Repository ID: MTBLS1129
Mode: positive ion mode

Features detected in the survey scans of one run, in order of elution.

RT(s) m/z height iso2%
354 540.240 4.3e3 -
355 604.290 1.4e4 -
355 240.099 6.9e3 -
355 621.286 5.6e3 -
355 605.290 4.5e3 -
355 296.295 4.4e3 -
355 291.646 2.3e4 -
355 566.324 8.9e3 -
356 442.351 1.4e4 -
356 566.319 9.0e3 -
356 231.904 5.4e3 -
357 272.933 7.6e3 -
358 260.638 7.4e3 -
358 526.291 2.7e4 -
359 635.248 6.0e3 -
359 399.326 1.8e4 -
359 579.292 6.9e3 -
359 619.279 5.1e3 -
359 302.214 1.2e4 -
359 303.648 1.2e4 -
359 270.625 1.0e4 -
359 399.768 4.6e3 -
359 358.275 4.4e3 -
360 473.196 1.9e4 -
360 337.273 1.4e4 -
360 524.273 1.2e4 -
360 500.273 1.2e4 -
360 516.240 1.0e4 -
360 605.550 7.9e3 -
360 479.186 1.7e4 -
360 497.198 1.5e4 -
360 361.273 1.4e4 -
360 258.623 1.3e4 -
360 540.238 8.4e3 -
360 460.282 7.6e3 -
360 349.102 6.5e3 -
360 590.319 5.6e3 -
360 455.186 5.4e3 -
360 484.283 5.4e3 -
360 659.249 2.6e4 8
360 643.281 2.1e4 -
360 457.399 1.0e4 -
360 484.277 5.5e3 -
361 188.920 1.5e4 -
361 101.949 1.3e4 -
361 316.056 1.3e4 -
361 231.908 9.1e3 -
361 273.955 4.8e3 -
361 77.038 4.7e3 -
361 100.111 4.7e3 -
361 330.127 2.2e4 -
361 627.297 8.7e3 -
361 520.752 2.4e4 -
361 321.624 2.2e4 -
361 271.660 2.1e4 -
361 621.288 1.9e4 -
361 459.355 1.6e4 -
361 539.312 1.2e4 -
361 558.289 1.1e4 -
361 628.291 1.1e4 -
361 483.250 1.1e4 -
361 544.576 9.8e3 -
361 313.635 8.7e3 -
361 551.311 8.4e3 -
361 333.624 5.8e3 -
361 319.192 5.7e3 -
361 645.281 5.5e3 -
361 588.315 5.4e3 -
361 177.954 5.2e3 -
362 322.131 8.4e3 -
362 327.077 5.4e3 -
362 385.342 5.2e3 -
363 472.341 5.7e3 -
364 81.521 2.5e4 -
364 786.593 6.0e3 -
364 570.352 4.5e3 -
364 237.002 4.4e3 -
365 229.139 4.6e3 -
365 126.990 4.8e3 -
365 330.335 1.4e4 -
365 218.151 4.3e3 -
366 466.292 4.6e3 -
366 386.326 1.6e4 -
366 272.933 7.7e3 -
366 125.084 4.6e3 -
367 235.169 2.1e4 -
367 424.555 4.4e3 -
368 508.339 1.8e4 7
368 273.646 5.1e3 -
368 236.999 4.6e3 -
368 479.261 1.1e4 15
368 528.308 1.0e4 24
368 301.074 4.2e3 -
369 229.139 4.4e3 -
369 454.292 1.0e4 -
369 313.273 8.8e3 -
369 272.936 7.1e3 -
369 286.310 2.2e4 -
369 570.354 1.5e4 -
369 546.354 1.3e4 -
